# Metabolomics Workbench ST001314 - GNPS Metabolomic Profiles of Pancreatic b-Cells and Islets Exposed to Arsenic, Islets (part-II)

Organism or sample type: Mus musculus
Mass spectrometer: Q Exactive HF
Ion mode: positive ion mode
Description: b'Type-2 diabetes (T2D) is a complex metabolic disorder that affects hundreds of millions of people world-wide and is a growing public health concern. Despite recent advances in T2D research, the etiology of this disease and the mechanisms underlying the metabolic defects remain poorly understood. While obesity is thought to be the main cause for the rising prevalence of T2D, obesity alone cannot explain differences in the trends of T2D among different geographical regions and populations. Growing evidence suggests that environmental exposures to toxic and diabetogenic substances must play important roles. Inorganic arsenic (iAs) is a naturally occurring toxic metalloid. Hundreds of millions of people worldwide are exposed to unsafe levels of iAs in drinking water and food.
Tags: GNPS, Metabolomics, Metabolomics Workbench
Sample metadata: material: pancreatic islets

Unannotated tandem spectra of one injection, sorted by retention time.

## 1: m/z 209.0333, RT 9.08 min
| m/z | rel. int. |
|---|---|
| 84.9596 | 100 |
| 162.9964 | 30 |
| 102.9702 | 15 |
| 144.9900 | 11 |
| 98.9864 | 5 |
| 177.0092 | 5 |
| 181.0065 | 4 |
| 120.9807 | 3 |

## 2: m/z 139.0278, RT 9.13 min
| m/z | rel. int. |
|---|---|
| 74.0963 | 100 |
| 88.9524 | 35 |
| 125.0389 | 27 |
| 114.0890 | 20 |
| 111.0234 | 20 |
| 84.9599 | 16 |
| 106.9634 | 7 |
| 90.9526 | 7 |
| 93.0127 | 5 |
| 97.0074 | 5 |
| 121.0388 | 5 |
| 96.0780 | 5 |
| 74.9308 | 4 |

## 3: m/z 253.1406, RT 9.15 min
| m/z | rel. int. |
|---|---|
| 165.0878 | 100 |
| 208.9763 | 87 |
| 98.9838 | 84 |
| 84.9596 | 73 |
| 224.9371 | 69 |
| 206.9276 | 67 |
| 225.0782 | 53 |
| 238.9420 | 53 |
| 221.1145 | 50 |
| 238.9894 | 45 |
| 220.9789 | 33 |
| 123.0412 | 32 |
| 90.9768 | 27 |
| 188.9176 | 24 |

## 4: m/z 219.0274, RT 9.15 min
| m/z | rel. int. |
|---|---|
| 205.0114 | 100 |
| 190.9949 | 18 |
| 175.0013 | 16 |
| 186.9994 | 13 |
| 219.0235 | 7 |
| 84.9596 | 6 |
| 159.0209 | 4 |
| 156.9910 | 4 |
| 203.1417 | 3 |
| 165.0485 | 3 |
| 191.0599 | 3 |

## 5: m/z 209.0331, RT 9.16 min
| m/z | rel. int. |
|---|---|
| 84.9596 | 100 |
| 162.9981 | 27 |
| 102.9702 | 14 |
| 144.9899 | 9 |
| 98.9866 | 6 |
| 181.0051 | 4 |
| 177.0093 | 4 |
| 120.9814 | 4 |
| 117.0005 | 3 |

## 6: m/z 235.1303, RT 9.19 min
| m/z | rel. int. |
|---|---|
| 235.1322 | 100 |
| 207.0538 | 26 |
| 163.0273 | 11 |
| 189.0424 | 11 |
| 145.0169 | 4 |
| 100.9912 | 4 |
| 119.0023 | 4 |
| 220.9850 | 3 |
| 84.9596 | 3 |
| 179.1075 | 2 |
| 181.0389 | 2 |
| 190.9686 | 2 |
| 225.0620 | 1 |
| 221.9805 | 1 |

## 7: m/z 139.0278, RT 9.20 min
| m/z | rel. int. |
|---|---|
| 74.0964 | 100 |
| 88.9525 | 26 |
| 125.0389 | 23 |
| 111.0237 | 17 |
| 114.0892 | 17 |
| 84.9598 | 15 |
| 121.0396 | 8 |
| 106.9627 | 7 |
| 96.0781 | 6 |
| 90.9523 | 5 |
| 112.9646 | 4 |
| 95.0842 | 4 |
| 97.0646 | 3 |

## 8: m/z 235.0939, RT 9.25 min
| m/z | rel. int. |
|---|---|
| 207.0541 | 100 |
| 163.0277 | 44 |
| 189.0434 | 40 |
| 235.0944 | 31 |
| 145.0159 | 14 |
| 100.9908 | 14 |
| 119.0013 | 12 |
| 220.9837 | 11 |
| 179.1073 | 11 |
| 84.9594 | 9 |
| 221.9793 | 7 |
| 221.0301 | 7 |
| 181.0395 | 7 |
| 190.9699 | 6 |

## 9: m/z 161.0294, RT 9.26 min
| m/z | rel. int. |
|---|---|
| 115.0144 | 100 |
| 129.0301 | 91 |
| 127.0344 | 42 |
| 159.0129 | 28 |
| 132.9580 | 24 |
| 133.0248 | 20 |
| 96.9375 | 20 |
| 146.9932 | 16 |
| 146.9733 | 16 |
| 113.0186 | 15 |
| 114.9479 | 14 |
| 147.0171 | 11 |
| 116.9652 | 8 |
| 147.0453 | 8 |

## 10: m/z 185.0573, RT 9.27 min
| m/z | rel. int. |
|---|---|
| 88.9524 | 100 |
| 106.9633 | 26 |
| 138.9894 | 12 |
| 120.9784 | 10 |
| 152.9686 | 8 |
| 104.9481 | 8 |
| 84.9597 | 8 |
| 124.9731 | 4 |

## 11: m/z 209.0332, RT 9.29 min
| m/z | rel. int. |
|---|---|
| 84.9596 | 100 |
| 162.9985 | 29 |
| 102.9701 | 15 |
| 144.9907 | 11 |
| 98.9863 | 6 |
| 177.0104 | 5 |
| 181.0056 | 4 |
| 120.9807 | 4 |
| 117.0003 | 3 |

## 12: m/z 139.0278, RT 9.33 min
| m/z | rel. int. |
|---|---|
| 74.0964 | 100 |
| 88.9524 | 43 |
| 125.0389 | 34 |
| 111.0238 | 22 |
| 114.0886 | 18 |
| 84.9598 | 18 |
| 106.9628 | 9 |
| 90.9520 | 8 |
| 121.0395 | 6 |
| 96.0783 | 6 |
| 124.9719 | 5 |
| 97.0647 | 5 |
| 121.1009 | 5 |
| 69.0695 | 4 |

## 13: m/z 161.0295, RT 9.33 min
| m/z | rel. int. |
|---|---|
| 115.0145 | 100 |
| 129.0302 | 90 |
| 127.0345 | 42 |
| 159.0131 | 28 |
| 132.9583 | 24 |
| 96.9376 | 21 |
| 133.0249 | 20 |
| 146.9734 | 17 |
| 146.9934 | 17 |
| 113.0189 | 15 |
| 114.9481 | 14 |
| 147.0172 | 10 |
| 147.0453 | 9 |
| 119.0189 | 8 |

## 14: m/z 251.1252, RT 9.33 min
| m/z | rel. int. |
|---|---|
| 206.9794 | 100 |
| 251.1245 | 92 |
| 236.9907 | 66 |
| 218.9805 | 36 |
| 188.9694 | 34 |
| 98.9837 | 20 |
| 205.0105 | 15 |
| 192.9647 | 13 |
| 241.0225 | 10 |
| 220.9946 | 9 |
| 207.9793 | 9 |
| 153.0522 | 8 |
| 123.0411 | 7 |
| 222.9738 | 7 |

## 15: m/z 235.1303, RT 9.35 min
| m/z | rel. int. |
|---|---|
| 235.1310 | 100 |
| 207.0543 | 68 |
| 189.0425 | 28 |
| 163.0275 | 27 |
| 100.9909 | 12 |
| 84.9596 | 9 |
| 145.0174 | 9 |
| 119.0015 | 9 |
| 220.9845 | 8 |
| 179.1081 | 5 |
| 221.9788 | 5 |
| 56.9655 | 4 |
| 191.9683 | 4 |
| 181.0398 | 4 |

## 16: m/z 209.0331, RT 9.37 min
| m/z | rel. int. |
|---|---|
| 84.9596 | 100 |
| 162.9979 | 28 |
| 102.9701 | 15 |
| 144.9900 | 9 |
| 98.9864 | 6 |
| 177.0090 | 5 |
| 181.0054 | 4 |
| 120.9808 | 4 |
| 117.0006 | 3 |

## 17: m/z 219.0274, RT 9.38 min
| m/z | rel. int. |
|---|---|
| 205.0114 | 100 |
| 190.9947 | 18 |
| 175.0016 | 16 |
| 187.0007 | 14 |
| 84.9596 | 5 |
| 156.9904 | 4 |
| 191.0601 | 4 |

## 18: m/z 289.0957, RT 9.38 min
| m/z | rel. int. |
|---|---|
| 242.9285 | 100 |
| 90.9764 | 53 |
| 84.9595 | 38 |
| 260.9371 | 26 |
| 220.9345 | 23 |
| 229.0758 | 22 |
| 224.9183 | 11 |
| 275.0781 | 11 |
| 216.9115 | 9 |
| 214.9336 | 8 |
| 247.0853 | 8 |
| 243.9301 | 8 |
| 200.9179 | 7 |
| 256.9467 | 7 |

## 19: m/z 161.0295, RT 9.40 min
| m/z | rel. int. |
|---|---|
| 115.0144 | 100 |
| 129.0301 | 86 |
| 127.0344 | 44 |
| 159.0130 | 25 |
| 132.9579 | 24 |
| 96.9375 | 23 |
| 133.0247 | 21 |
| 146.9730 | 18 |
| 146.9929 | 16 |
| 114.9480 | 16 |
| 113.0186 | 14 |
| 147.0404 | 10 |
| 147.0175 | 9 |
| 116.9653 | 8 |

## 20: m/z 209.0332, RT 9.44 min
| m/z | rel. int. |
|---|---|
| 84.9597 | 100 |
| 162.9981 | 28 |
| 102.9703 | 14 |
| 144.9903 | 10 |
| 98.9866 | 6 |
| 177.0079 | 5 |
| 120.9805 | 4 |
| 181.0048 | 3 |

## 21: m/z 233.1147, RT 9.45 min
| m/z | rel. int. |
|---|---|
| 233.1157 | 100 |
| 219.0273 | 54 |
| 205.0099 | 23 |
| 189.0169 | 19 |
| 201.0173 | 11 |
| 175.0013 | 11 |
| 172.9503 | 6 |
| 84.9597 | 5 |
| 171.0064 | 5 |
| 186.9987 | 5 |
| 154.9387 | 4 |
| 186.9644 | 4 |
| 204.9701 | 3 |
| 190.9599 | 3 |

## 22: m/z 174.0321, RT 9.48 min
| m/z | rel. int. |
|---|---|
| 160.0138 | 100 |
| 161.0100 | 39 |
| 98.9592 | 16 |
| 159.0147 | 11 |
| 131.9812 | 11 |
| 132.0805 | 10 |
| 114.9639 | 8 |
| 117.9660 | 7 |
| 145.9973 | 6 |
| 174.0314 | 6 |
| 157.9977 | 6 |
| 116.9657 | 6 |
| 132.9779 | 5 |
| 130.9819 | 5 |

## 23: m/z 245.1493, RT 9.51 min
| m/z | rel. int. |
|---|---|
| 245.1496 | 100 |
| 183.9117 | 61 |
| 217.9534 | 38 |
| 201.9223 | 31 |
| 231.9689 | 20 |
| 213.9591 | 20 |
| 199.9428 | 20 |
| 203.9380 | 15 |
| 198.9888 | 9 |
| 157.0964 | 9 |
| 231.0527 | 9 |
| 219.9311 | 9 |
| 185.9270 | 8 |
| 84.9591 | 6 |

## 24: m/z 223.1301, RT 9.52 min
| m/z | rel. int. |
|---|---|
| 223.1328 | 100 |
| 191.1038 | 39 |
| 163.9760 | 25 |
| 84.9596 | 22 |
| 177.9623 | 22 |
| 145.9671 | 18 |
| 177.9948 | 13 |
| 191.0242 | 11 |
| 149.9622 | 10 |
| 163.0290 | 9 |
| 127.9565 | 9 |
| 165.0902 | 9 |
| 162.9958 | 8 |
| 149.0234 | 7 |

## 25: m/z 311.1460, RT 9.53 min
| m/z | rel. int. |
|---|---|
| 237.1090 | 100 |
| 123.0418 | 99 |
| 181.0833 | 53 |
| 137.0576 | 25 |
| 121.0624 | 21 |
| 84.9592 | 19 |
| 253.1415 | 17 |
| 264.8739 | 17 |
| 232.9287 | 14 |
| 165.0531 | 12 |
| 219.1746 | 12 |
| 179.0694 | 11 |
| 282.8900 | 11 |
| 197.0795 | 11 |

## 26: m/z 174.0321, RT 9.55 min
| m/z | rel. int. |
|---|---|
| 160.0138 | 100 |
| 161.0100 | 35 |
| 98.9592 | 15 |
| 159.0145 | 12 |
| 131.9821 | 10 |
| 132.0804 | 9 |
| 145.9976 | 7 |
| 157.9977 | 7 |
| 117.9658 | 7 |
| 114.9640 | 7 |
| 174.0317 | 6 |
| 116.9663 | 6 |
| 130.9817 | 5 |
| 160.9647 | 4 |

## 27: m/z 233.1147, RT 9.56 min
| m/z | rel. int. |
|---|---|
| 233.1125 | 100 |
| 219.0280 | 71 |
| 205.0096 | 27 |
| 189.0175 | 21 |
| 201.0173 | 14 |
| 175.0007 | 12 |
| 172.9509 | 8 |
| 84.9596 | 7 |
| 187.0005 | 6 |
| 187.0303 | 5 |
| 60.0807 | 4 |
| 190.9578 | 4 |
| 204.9696 | 4 |
| 158.9285 | 4 |

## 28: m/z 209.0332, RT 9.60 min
| m/z | rel. int. |
|---|---|
| 84.9596 | 100 |
| 162.9987 | 30 |
| 102.9701 | 16 |
| 144.9903 | 9 |
| 98.9866 | 5 |
| 177.0088 | 5 |
| 120.9810 | 4 |
| 181.0040 | 4 |
| 116.9975 | 3 |

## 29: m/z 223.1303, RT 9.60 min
| m/z | rel. int. |
|---|---|
| 223.1329 | 100 |
| 191.1031 | 35 |
| 177.9639 | 26 |
| 84.9597 | 23 |
| 163.9765 | 22 |
| 145.9660 | 20 |
| 182.0308 | 19 |
| 191.0592 | 11 |
| 163.0280 | 11 |
| 191.0225 | 11 |
| 162.9949 | 9 |
| 149.9609 | 9 |
| 195.9761 | 9 |
| 165.0884 | 7 |

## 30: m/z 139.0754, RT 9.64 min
| m/z | rel. int. |
|---|---|
| 74.0964 | 100 |
| 139.0743 | 56 |
| 88.9526 | 26 |
| 125.0392 | 23 |
| 114.0888 | 19 |
| 111.0232 | 16 |
| 84.9591 | 9 |
| 96.0779 | 5 |
| 106.9632 | 4 |
| 90.9523 | 4 |
| 121.0401 | 4 |
| 74.9307 | 4 |
| 97.0646 | 3 |

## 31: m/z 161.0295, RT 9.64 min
| m/z | rel. int. |
|---|---|
| 115.0145 | 100 |
| 129.0301 | 93 |
| 127.0345 | 44 |
| 159.0130 | 24 |
| 132.9582 | 24 |
| 96.9376 | 20 |
| 146.9736 | 20 |
| 133.0247 | 18 |
| 114.9484 | 16 |
| 146.9932 | 14 |
| 113.0192 | 14 |
| 147.0172 | 11 |
| 147.0455 | 9 |
| 116.9655 | 7 |

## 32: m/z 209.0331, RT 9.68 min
| m/z | rel. int. |
|---|---|
| 84.9596 | 100 |
| 162.9981 | 26 |
| 102.9700 | 14 |
| 144.9902 | 11 |
| 98.9864 | 6 |
| 177.0081 | 5 |
| 181.0054 | 4 |
| 117.0002 | 3 |

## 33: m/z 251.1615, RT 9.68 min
| m/z | rel. int. |
|---|---|
| 206.9795 | 100 |
| 236.9908 | 72 |
| 188.9687 | 39 |
| 218.9809 | 35 |
| 98.9840 | 25 |
| 205.0121 | 23 |
| 191.0576 | 19 |
| 192.9644 | 12 |
| 207.9794 | 11 |
| 220.9952 | 10 |
| 237.9923 | 8 |
| 204.9650 | 7 |
| 84.9598 | 6 |
| 223.0177 | 5 |

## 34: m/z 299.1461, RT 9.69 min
| m/z | rel. int. |
|---|---|
| 281.1099 | 100 |
| 165.0477 | 26 |
| 117.0696 | 15 |
| 282.1130 | 10 |
| 164.0398 | 8 |
| 163.0319 | 8 |
| 115.0539 | 3 |

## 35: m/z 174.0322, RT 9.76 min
| m/z | rel. int. |
|---|---|
| 160.0138 | 100 |
| 161.0101 | 40 |
| 98.9593 | 16 |
| 159.0150 | 11 |
| 131.9815 | 10 |
| 132.0807 | 10 |
| 174.0312 | 8 |
| 117.9659 | 7 |
| 114.9641 | 7 |
| 145.9978 | 7 |
| 157.9980 | 6 |
| 116.9660 | 6 |
| 160.9640 | 5 |
| 132.9780 | 5 |

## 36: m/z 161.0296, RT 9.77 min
| m/z | rel. int. |
|---|---|
| 115.0144 | 100 |
| 129.0302 | 89 |
| 127.0346 | 41 |
| 132.9583 | 23 |
| 96.9375 | 21 |
| 159.0132 | 21 |
| 133.0247 | 20 |
| 146.9731 | 18 |
| 113.0187 | 15 |
| 114.9483 | 14 |
| 146.9929 | 11 |
| 147.0404 | 10 |
| 147.0166 | 9 |
| 119.0159 | 7 |

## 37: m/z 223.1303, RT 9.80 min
| m/z | rel. int. |
|---|---|
| 223.1341 | 100 |
| 191.1039 | 59 |
| 163.9771 | 43 |
| 84.9596 | 41 |
| 177.9633 | 35 |
| 145.9659 | 34 |
| 163.0282 | 20 |
| 191.0227 | 17 |
| 177.9938 | 17 |
| 149.9610 | 15 |
| 90.9477 | 13 |
| 162.9947 | 12 |
| 149.0234 | 12 |
| 159.9818 | 12 |

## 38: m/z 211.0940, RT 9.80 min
| m/z | rel. int. |
|---|---|
| 211.0921 | 100 |
| 181.0487 | 28 |
| 153.0545 | 27 |
| 196.9985 | 14 |
| 84.9598 | 12 |
| 123.0421 | 12 |
| 150.9692 | 11 |
| 80.9481 | 11 |
| 132.9583 | 10 |
| 151.1126 | 9 |
| 104.9636 | 9 |
| 132.9040 | 8 |
| 193.1242 | 7 |
| 86.9549 | 7 |

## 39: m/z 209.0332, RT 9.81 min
| m/z | rel. int. |
|---|---|
| 84.9596 | 100 |
| 162.9979 | 28 |
| 102.9702 | 15 |
| 144.9902 | 11 |
| 98.9865 | 6 |
| 177.0076 | 6 |
| 181.0063 | 4 |
| 120.9814 | 3 |
| 149.0110 | 3 |

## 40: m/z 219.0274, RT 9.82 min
| m/z | rel. int. |
|---|---|
| 205.0113 | 100 |
| 175.0012 | 18 |
| 186.9996 | 17 |
| 190.9941 | 16 |
| 84.9592 | 5 |
| 203.1424 | 4 |
| 191.0599 | 4 |
| 156.9901 | 3 |
| 189.0148 | 3 |

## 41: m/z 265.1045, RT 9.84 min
| m/z | rel. int. |
|---|---|
| 220.9952 | 100 |
| 232.9264 | 72 |
| 202.9853 | 53 |
| 251.0008 | 52 |
| 233.1129 | 43 |
| 250.9344 | 40 |
| 232.9988 | 34 |
| 84.9595 | 32 |
| 190.9847 | 28 |
| 158.9284 | 24 |
| 237.9034 | 22 |
| 214.9144 | 18 |
| 204.9308 | 17 |
| 219.0221 | 15 |

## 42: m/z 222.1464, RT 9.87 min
| m/z | rel. int. |
|---|---|
| 222.1477 | 100 |
| 84.9593 | 10 |
| 191.1049 | 5 |
| 191.0241 | 5 |
| 163.0296 | 5 |
| 166.0505 | 4 |
| 162.9997 | 2 |
| 165.0502 | 2 |
| 193.9855 | 2 |
| 90.9769 | 2 |
| 102.9702 | 2 |
| 208.9546 | 2 |
| 176.9733 | 2 |
| 181.0385 | 2 |

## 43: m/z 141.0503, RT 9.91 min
| m/z | rel. int. |
|---|---|
| 127.0345 | 100 |
| 113.0187 | 96 |
| 75.0993 | 15 |
| 82.9467 | 10 |
| 96.9624 | 9 |
| 95.0081 | 7 |
| 123.0542 | 6 |
| 75.0336 | 5 |

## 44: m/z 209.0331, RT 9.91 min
| m/z | rel. int. |
|---|---|
| 84.9596 | 100 |
| 162.9985 | 30 |
| 102.9701 | 14 |
| 144.9901 | 9 |
| 177.0084 | 5 |
| 98.9867 | 5 |
| 181.0061 | 4 |
| 120.9804 | 4 |

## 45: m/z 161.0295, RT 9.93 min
| m/z | rel. int. |
|---|---|
| 115.0145 | 100 |
| 129.0302 | 91 |
| 127.0346 | 43 |
| 132.9583 | 22 |
| 96.9377 | 21 |
| 133.0251 | 20 |
| 146.9735 | 20 |
| 159.0131 | 18 |
| 113.0187 | 15 |
| 114.9485 | 14 |
| 146.9933 | 10 |
| 147.0172 | 9 |
| 147.0452 | 9 |
| 119.0153 | 6 |

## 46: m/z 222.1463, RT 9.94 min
| m/z | rel. int. |
|---|---|
| 222.1486 | 100 |
| 84.9597 | 30 |
| 191.1053 | 15 |
| 191.0228 | 14 |
| 163.0292 | 11 |
| 204.0663 | 8 |
| 162.9950 | 7 |
| 175.9716 | 5 |
| 214.2731 | 4 |
| 193.9837 | 4 |
| 181.0398 | 4 |
| 208.9547 | 4 |
| 163.0744 | 4 |

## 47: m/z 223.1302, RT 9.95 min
| m/z | rel. int. |
|---|---|
| 223.1319 | 100 |
| 163.9768 | 45 |
| 84.9593 | 43 |
| 177.9629 | 42 |
| 145.9660 | 38 |
| 191.1032 | 34 |
| 177.9942 | 25 |
| 163.0290 | 21 |
| 191.0235 | 18 |
| 149.9623 | 17 |
| 90.9479 | 16 |
| 127.9573 | 14 |
| 162.9950 | 14 |
| 167.9714 | 13 |

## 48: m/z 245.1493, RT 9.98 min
| m/z | rel. int. |
|---|---|
| 245.1505 | 100 |
| 183.9119 | 59 |
| 217.9538 | 38 |
| 201.9222 | 31 |
| 213.9585 | 20 |
| 231.9692 | 19 |
| 199.9434 | 17 |
| 203.9381 | 15 |
| 231.0526 | 10 |
| 157.0970 | 10 |
| 198.9887 | 10 |
| 219.9325 | 9 |
| 185.9275 | 6 |
| 217.0308 | 6 |

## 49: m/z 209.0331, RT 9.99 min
| m/z | rel. int. |
|---|---|
| 84.9596 | 100 |
| 162.9985 | 29 |
| 102.9701 | 16 |
| 144.9903 | 9 |
| 98.9864 | 5 |
| 177.0082 | 5 |
| 120.9808 | 4 |
| 181.0075 | 3 |

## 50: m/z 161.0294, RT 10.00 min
| m/z | rel. int. |
|---|---|
| 115.0145 | 100 |
| 129.0302 | 95 |
| 127.0345 | 45 |
| 132.9587 | 24 |
| 96.9376 | 20 |
| 133.0249 | 19 |
| 159.0130 | 19 |
| 146.9732 | 17 |
| 113.0188 | 16 |
| 114.9482 | 14 |
| 147.0408 | 11 |
| 146.9929 | 10 |
| 147.0167 | 9 |
| 119.0157 | 8 |

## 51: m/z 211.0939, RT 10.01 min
| m/z | rel. int. |
|---|---|
| 211.0942 | 100 |
| 153.0551 | 25 |
| 84.9594 | 21 |
| 181.0493 | 21 |
| 196.9970 | 15 |
| 123.0415 | 15 |
| 80.9473 | 11 |
| 150.9678 | 11 |
| 132.9018 | 11 |
| 193.1244 | 9 |
| 136.0497 | 9 |
| 182.9833 | 9 |
| 104.9642 | 8 |
| 86.9550 | 8 |

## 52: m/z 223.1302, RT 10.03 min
| m/z | rel. int. |
|---|---|
| 223.1339 | 100 |
| 177.9629 | 46 |
| 191.1035 | 44 |
| 163.9763 | 41 |
| 145.9667 | 40 |
| 84.9596 | 36 |
| 191.0235 | 25 |
| 177.9941 | 21 |
| 163.0283 | 20 |
| 149.9619 | 17 |
| 105.9345 | 14 |
| 127.9566 | 14 |
| 162.9939 | 14 |
| 181.9910 | 13 |

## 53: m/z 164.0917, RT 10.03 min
| m/z | rel. int. |
|---|---|
| 104.9632 | 100 |
| 119.0187 | 49 |
| 117.9457 | 34 |
| 88.9683 | 34 |
| 99.9349 | 31 |
| 132.9580 | 29 |
| 150.9686 | 25 |
| 90.9475 | 24 |
| 72.9370 | 21 |
| 122.9737 | 19 |
| 74.9526 | 17 |
| 118.9425 | 14 |
| 105.9347 | 14 |
| 101.0082 | 14 |

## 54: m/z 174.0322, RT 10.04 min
| m/z | rel. int. |
|---|---|
| 160.0139 | 100 |
| 161.0100 | 38 |
| 98.9593 | 19 |
| 159.0148 | 11 |
| 131.9819 | 10 |
| 132.0807 | 10 |
| 114.9639 | 8 |
| 117.9658 | 8 |
| 145.9981 | 7 |
| 174.0320 | 7 |
| 157.9977 | 7 |
| 116.9660 | 6 |
| 160.9634 | 5 |
| 132.9785 | 5 |

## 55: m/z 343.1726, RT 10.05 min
| m/z | rel. int. |
|---|---|
| 343.1738 | 100 |
| 315.8847 | 42 |
| 297.8768 | 22 |
| 329.8981 | 15 |
| 285.8763 | 10 |
| 311.8925 | 7 |
| 241.8860 | 6 |
| 259.8988 | 6 |
| 257.8830 | 5 |
| 275.8914 | 4 |
| 213.0531 | 4 |
| 287.8922 | 4 |
| 181.0838 | 3 |
| 269.8804 | 3 |

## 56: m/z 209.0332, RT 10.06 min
| m/z | rel. int. |
|---|---|
| 84.9597 | 100 |
| 162.9977 | 28 |
| 102.9702 | 17 |
| 144.9901 | 9 |
| 98.9867 | 5 |
| 177.0108 | 5 |
| 120.9810 | 4 |
| 181.0060 | 4 |

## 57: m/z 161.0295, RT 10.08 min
| m/z | rel. int. |
|---|---|
| 115.0144 | 100 |
| 129.0301 | 94 |
| 127.0344 | 46 |
| 132.9583 | 23 |
| 96.9375 | 22 |
| 159.0131 | 21 |
| 133.0247 | 20 |
| 146.9734 | 19 |
| 113.0187 | 14 |
| 114.9483 | 14 |
| 147.0406 | 12 |
| 146.9934 | 10 |
| 147.0170 | 9 |
| 119.0164 | 8 |

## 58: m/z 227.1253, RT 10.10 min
| m/z | rel. int. |
|---|---|
| 90.9767 | 100 |
| 195.0999 | 68 |
| 84.9597 | 51 |
| 203.9376 | 19 |
| 213.0005 | 16 |
| 182.9902 | 16 |
| 158.9639 | 16 |
| 186.9350 | 14 |
| 168.9252 | 14 |
| 130.9062 | 14 |
| 134.9592 | 14 |
| 212.9464 | 13 |
| 180.9660 | 12 |
| 152.9712 | 10 |

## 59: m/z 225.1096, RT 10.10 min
| m/z | rel. int. |
|---|---|
| 225.1078 | 100 |
| 210.9501 | 24 |
| 84.9595 | 17 |
| 132.9032 | 14 |
| 178.9657 | 11 |
| 193.1243 | 9 |
| 132.9575 | 9 |
| 146.9671 | 7 |
| 193.0852 | 6 |
| 160.9550 | 6 |
| 147.1164 | 6 |
| 150.9687 | 6 |
| 164.9787 | 5 |
| 90.9481 | 5 |

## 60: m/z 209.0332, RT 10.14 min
| m/z | rel. int. |
|---|---|
| 84.9596 | 100 |
| 162.9977 | 29 |
| 102.9701 | 16 |
| 144.9903 | 9 |
| 177.0074 | 5 |
| 98.9865 | 5 |
| 120.9807 | 5 |
| 181.0058 | 4 |

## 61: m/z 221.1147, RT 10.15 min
| m/z | rel. int. |
|---|---|
| 221.1146 | 100 |
| 90.9766 | 88 |
| 203.0636 | 52 |
| 84.9597 | 26 |
| 106.0859 | 26 |
| 175.0288 | 13 |
| 170.0838 | 12 |
| 192.9852 | 9 |
| 207.0111 | 8 |
| 144.0800 | 6 |
| 180.0358 | 6 |
| 189.0418 | 5 |
| 193.1614 | 4 |
| 102.9703 | 4 |

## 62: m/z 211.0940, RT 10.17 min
| m/z | rel. int. |
|---|---|
| 211.0923 | 100 |
| 181.0502 | 22 |
| 84.9597 | 20 |
| 153.0551 | 18 |
| 196.9976 | 16 |
| 123.0429 | 16 |
| 150.9682 | 14 |
| 80.9477 | 13 |
| 193.1218 | 12 |
| 132.9033 | 11 |
| 179.1041 | 10 |
| 151.1138 | 9 |
| 86.9549 | 8 |
| 132.9589 | 7 |

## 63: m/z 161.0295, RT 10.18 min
| m/z | rel. int. |
|---|---|
| 115.0146 | 100 |
| 129.0303 | 90 |
| 127.0347 | 43 |
| 132.9584 | 24 |
| 133.0249 | 22 |
| 96.9378 | 21 |
| 159.0131 | 19 |
| 146.9741 | 17 |
| 113.0191 | 15 |
| 114.9484 | 14 |
| 147.0416 | 12 |
| 146.9938 | 11 |
| 147.0173 | 10 |
| 119.0158 | 7 |

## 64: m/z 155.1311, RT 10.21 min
| m/z | rel. int. |
|---|---|
| 113.0187 | 100 |
| 141.0133 | 55 |
| 99.0031 | 11 |
| 127.0344 | 11 |
| 108.9589 | 9 |
| 106.9435 | 9 |
| 123.0031 | 8 |
| 60.0809 | 7 |
| 95.0082 | 5 |
| 90.9032 | 3 |

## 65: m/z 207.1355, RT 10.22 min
| m/z | rel. int. |
|---|---|
| 207.1369 | 100 |
| 160.9602 | 43 |
| 98.9594 | 43 |
| 84.9597 | 37 |
| 178.9568 | 36 |
| 192.9675 | 26 |
| 142.9499 | 21 |
| 146.9678 | 19 |
| 164.9781 | 15 |
| 165.0080 | 15 |
| 161.0119 | 10 |
| 193.0053 | 9 |
| 146.9965 | 9 |
| 179.9566 | 9 |

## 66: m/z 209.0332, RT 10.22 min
| m/z | rel. int. |
|---|---|
| 84.9597 | 100 |
| 162.9971 | 27 |
| 102.9701 | 15 |
| 144.9900 | 9 |
| 177.0078 | 5 |
| 98.9862 | 5 |
| 181.0054 | 4 |
| 120.9809 | 4 |

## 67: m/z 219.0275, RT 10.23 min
| m/z | rel. int. |
|---|---|
| 205.0114 | 100 |
| 190.9943 | 19 |
| 187.0005 | 17 |
| 175.0010 | 17 |
| 140.9999 | 12 |
| 84.9595 | 7 |
| 203.1422 | 6 |
| 156.9912 | 4 |
| 159.1164 | 3 |
| 172.9841 | 3 |
| 191.0574 | 3 |
| 95.0484 | 3 |

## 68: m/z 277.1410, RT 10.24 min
| m/z | rel. int. |
|---|---|
| 277.1412 | 100 |
| 203.0637 | 12 |
| 235.0353 | 11 |
| 123.0417 | 7 |
| 263.0692 | 4 |
| 165.0512 | 3 |
| 84.9597 | 3 |
| 203.1042 | 3 |
| 245.0723 | 3 |
| 262.9299 | 2 |
| 248.9332 | 2 |
| 231.0526 | 2 |
| 189.0464 | 1 |
| 235.0818 | 1 |

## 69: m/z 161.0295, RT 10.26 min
| m/z | rel. int. |
|---|---|
| 115.0145 | 100 |
| 129.0302 | 89 |
| 127.0345 | 40 |
| 96.9377 | 21 |
| 132.9585 | 21 |
| 133.0250 | 18 |
| 159.0133 | 16 |
| 146.9709 | 16 |
| 113.0189 | 15 |
| 114.9482 | 14 |
| 147.0415 | 13 |
| 147.0171 | 10 |
| 146.9937 | 8 |
| 119.0164 | 8 |

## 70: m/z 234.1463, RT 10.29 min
| m/z | rel. int. |
|---|---|
| 207.0540 | 100 |
| 234.1481 | 76 |
| 189.0432 | 43 |
| 163.0277 | 43 |
| 100.9915 | 14 |
| 119.0017 | 13 |
| 145.0174 | 11 |
| 207.0967 | 8 |
| 84.9598 | 8 |
| 220.0292 | 8 |
| 220.9849 | 7 |
| 202.1181 | 6 |
| 56.9651 | 5 |
| 225.0647 | 5 |

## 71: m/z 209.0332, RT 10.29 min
| m/z | rel. int. |
|---|---|
| 84.9596 | 100 |
| 162.9966 | 26 |
| 102.9701 | 17 |
| 144.9902 | 7 |
| 177.0074 | 6 |
| 98.9863 | 5 |
| 120.9807 | 4 |
| 181.0044 | 4 |
| 100.9582 | 3 |

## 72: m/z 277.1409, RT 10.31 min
| m/z | rel. int. |
|---|---|
| 277.1392 | 100 |
| 235.0348 | 26 |
| 203.0633 | 26 |
| 245.0728 | 9 |
| 263.0677 | 7 |
| 84.9596 | 7 |
| 123.0418 | 5 |
| 262.9285 | 5 |
| 244.9248 | 4 |
| 235.0835 | 4 |
| 231.0523 | 3 |
| 232.9734 | 3 |
| 262.9871 | 3 |
| 203.1027 | 3 |

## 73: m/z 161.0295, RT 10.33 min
| m/z | rel. int. |
|---|---|
| 115.0145 | 100 |
| 129.0301 | 94 |
| 127.0344 | 43 |
| 132.9582 | 22 |
| 96.9376 | 20 |
| 133.0247 | 20 |
| 159.0131 | 16 |
| 114.9483 | 15 |
| 146.9742 | 15 |
| 113.0188 | 14 |
| 147.0416 | 11 |
| 147.0170 | 11 |
| 146.9935 | 10 |
| 119.0158 | 7 |

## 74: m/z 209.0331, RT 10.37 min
| m/z | rel. int. |
|---|---|
| 84.9597 | 100 |
| 162.9981 | 27 |
| 102.9702 | 16 |
| 144.9902 | 9 |
| 98.9866 | 5 |
| 177.0086 | 5 |
| 120.9806 | 4 |
| 116.9999 | 4 |
| 181.0040 | 4 |

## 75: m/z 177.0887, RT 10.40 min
| m/z | rel. int. |
|---|---|
| 84.9597 | 100 |
| 98.9865 | 11 |
| 100.9583 | 10 |
| 102.9702 | 8 |
| 144.9934 | 8 |
| 163.0027 | 7 |
| 116.9984 | 5 |

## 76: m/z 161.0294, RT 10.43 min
| m/z | rel. int. |
|---|---|
| 115.0145 | 100 |
| 129.0302 | 95 |
| 127.0345 | 43 |
| 96.9376 | 22 |
| 132.9583 | 22 |
| 146.9713 | 20 |
| 133.0249 | 20 |
| 159.0135 | 16 |
| 113.0189 | 14 |
| 114.9482 | 13 |
| 147.0412 | 12 |
| 147.0173 | 9 |
| 146.9936 | 6 |
| 119.0187 | 5 |

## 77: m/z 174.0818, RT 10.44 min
| m/z | rel. int. |
|---|---|
| 160.0139 | 100 |
| 161.0100 | 39 |
| 98.9594 | 22 |
| 174.0824 | 12 |
| 132.0807 | 11 |
| 159.0150 | 11 |
| 131.9815 | 11 |
| 114.9642 | 8 |
| 117.9660 | 8 |
| 145.9977 | 7 |
| 157.9978 | 6 |
| 160.9633 | 6 |
| 116.9661 | 6 |
| 130.9818 | 5 |

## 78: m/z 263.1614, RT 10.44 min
| m/z | rel. int. |
|---|---|
| 263.1646 | 100 |
| 84.9597 | 25 |
| 249.1016 | 18 |
| 216.9507 | 14 |
| 234.9621 | 14 |
| 231.0928 | 10 |
| 192.9105 | 7 |
| 174.8993 | 6 |
| 248.9029 | 6 |
| 248.9725 | 4 |
| 203.0977 | 4 |
| 102.9704 | 2 |
| 238.9170 | 2 |
| 210.9225 | 2 |

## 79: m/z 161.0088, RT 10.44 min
| m/z | rel. int. |
|---|---|
| 115.0145 | 100 |
| 129.0302 | 95 |
| 127.0345 | 46 |
| 132.9585 | 22 |
| 96.9376 | 21 |
| 133.0248 | 19 |
| 146.9709 | 18 |
| 113.0189 | 16 |
| 159.0130 | 15 |
| 114.9481 | 14 |
| 147.0415 | 12 |
| 147.0173 | 11 |
| 146.9934 | 8 |
| 119.0189 | 7 |

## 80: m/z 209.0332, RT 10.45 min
| m/z | rel. int. |
|---|---|
| 84.9596 | 100 |
| 162.9971 | 28 |
| 102.9701 | 14 |
| 144.9901 | 9 |
| 98.9865 | 5 |
| 177.0084 | 5 |
| 120.9807 | 4 |
| 181.0030 | 4 |

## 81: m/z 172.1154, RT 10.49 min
| m/z | rel. int. |
|---|---|
| 159.0129 | 100 |
| 158.0170 | 16 |
| 130.9816 | 13 |
| 116.9660 | 10 |
| 144.9974 | 8 |
| 156.9972 | 7 |
| 96.9626 | 6 |
| 80.9451 | 5 |

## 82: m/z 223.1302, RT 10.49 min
| m/z | rel. int. |
|---|---|
| 223.1331 | 100 |
| 163.9774 | 37 |
| 145.9663 | 36 |
| 177.9625 | 33 |
| 84.9595 | 30 |
| 191.1034 | 24 |
| 177.9996 | 19 |
| 163.0286 | 15 |
| 191.0236 | 15 |
| 149.9618 | 12 |
| 162.9951 | 12 |
| 127.9569 | 12 |
| 181.9905 | 10 |
| 195.9735 | 8 |

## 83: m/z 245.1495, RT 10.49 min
| m/z | rel. int. |
|---|---|
| 245.1502 | 100 |
| 183.9117 | 49 |
| 217.9536 | 31 |
| 201.9222 | 26 |
| 231.9687 | 18 |
| 213.9590 | 16 |
| 199.9428 | 14 |
| 203.9381 | 12 |
| 157.0970 | 10 |
| 198.9883 | 9 |
| 219.9323 | 9 |
| 231.0499 | 7 |
| 185.9289 | 5 |
| 84.9594 | 5 |

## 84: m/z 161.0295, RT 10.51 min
| m/z | rel. int. |
|---|---|
| 115.0144 | 100 |
| 129.0301 | 92 |
| 127.0344 | 43 |
| 132.9584 | 24 |
| 96.9374 | 22 |
| 133.0249 | 21 |
| 146.9711 | 19 |
| 159.0132 | 15 |
| 114.9482 | 15 |
| 113.0186 | 14 |
| 147.0415 | 12 |
| 147.0171 | 10 |
| 146.9936 | 7 |
| 119.0159 | 7 |

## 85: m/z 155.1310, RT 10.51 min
| m/z | rel. int. |
|---|---|
| 113.0188 | 100 |
| 141.0134 | 56 |
| 108.9589 | 10 |
| 106.9435 | 10 |
| 99.0032 | 10 |
| 127.0343 | 10 |
| 123.0028 | 9 |
| 60.0810 | 8 |
| 95.0083 | 6 |
| 90.9034 | 4 |
| 140.9414 | 3 |
| 80.9926 | 3 |

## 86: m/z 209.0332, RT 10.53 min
| m/z | rel. int. |
|---|---|
| 84.9596 | 100 |
| 162.9973 | 26 |
| 102.9701 | 15 |
| 144.9901 | 9 |
| 98.9867 | 5 |
| 177.0120 | 4 |
| 181.0045 | 4 |
| 120.9804 | 3 |

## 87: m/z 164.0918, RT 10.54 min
| m/z | rel. int. |
|---|---|
| 104.9633 | 100 |
| 119.0189 | 54 |
| 99.9351 | 37 |
| 117.9458 | 35 |
| 88.9683 | 35 |
| 132.9583 | 29 |
| 90.9477 | 25 |
| 150.9688 | 23 |
| 72.9371 | 21 |
| 74.9527 | 18 |
| 101.0083 | 17 |
| 122.9738 | 16 |
| 118.9427 | 16 |
| 105.9348 | 13 |

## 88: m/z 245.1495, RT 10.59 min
| m/z | rel. int. |
|---|---|
| 245.1499 | 100 |
| 183.9117 | 48 |
| 217.9536 | 31 |
| 201.9220 | 25 |
| 231.9692 | 17 |
| 213.9582 | 15 |
| 199.9427 | 14 |
| 203.0590 | 13 |
| 203.9372 | 10 |
| 157.0972 | 10 |
| 231.0495 | 9 |
| 219.9316 | 7 |
| 198.9898 | 7 |
| 185.9279 | 5 |

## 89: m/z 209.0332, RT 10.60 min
| m/z | rel. int. |
|---|---|
| 84.9596 | 100 |
| 162.9982 | 29 |
| 102.9702 | 16 |
| 144.9902 | 9 |
| 177.0085 | 6 |
| 98.9865 | 4 |
| 120.9804 | 4 |
| 181.0070 | 4 |

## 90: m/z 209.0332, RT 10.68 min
| m/z | rel. int. |
|---|---|
| 84.9596 | 100 |
| 162.9982 | 28 |
| 102.9701 | 16 |
| 144.9901 | 9 |
| 177.0098 | 6 |
| 98.9867 | 5 |
| 181.0059 | 4 |
| 120.9810 | 4 |

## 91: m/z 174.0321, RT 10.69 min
| m/z | rel. int. |
|---|---|
| 160.0138 | 100 |
| 161.0100 | 39 |
| 98.9593 | 23 |
| 132.0806 | 13 |
| 131.9813 | 11 |
| 159.0149 | 10 |
| 114.9638 | 8 |
| 174.0318 | 8 |
| 117.9660 | 8 |
| 145.9979 | 7 |
| 116.9660 | 6 |
| 157.9981 | 6 |
| 160.9635 | 6 |
| 130.9822 | 5 |
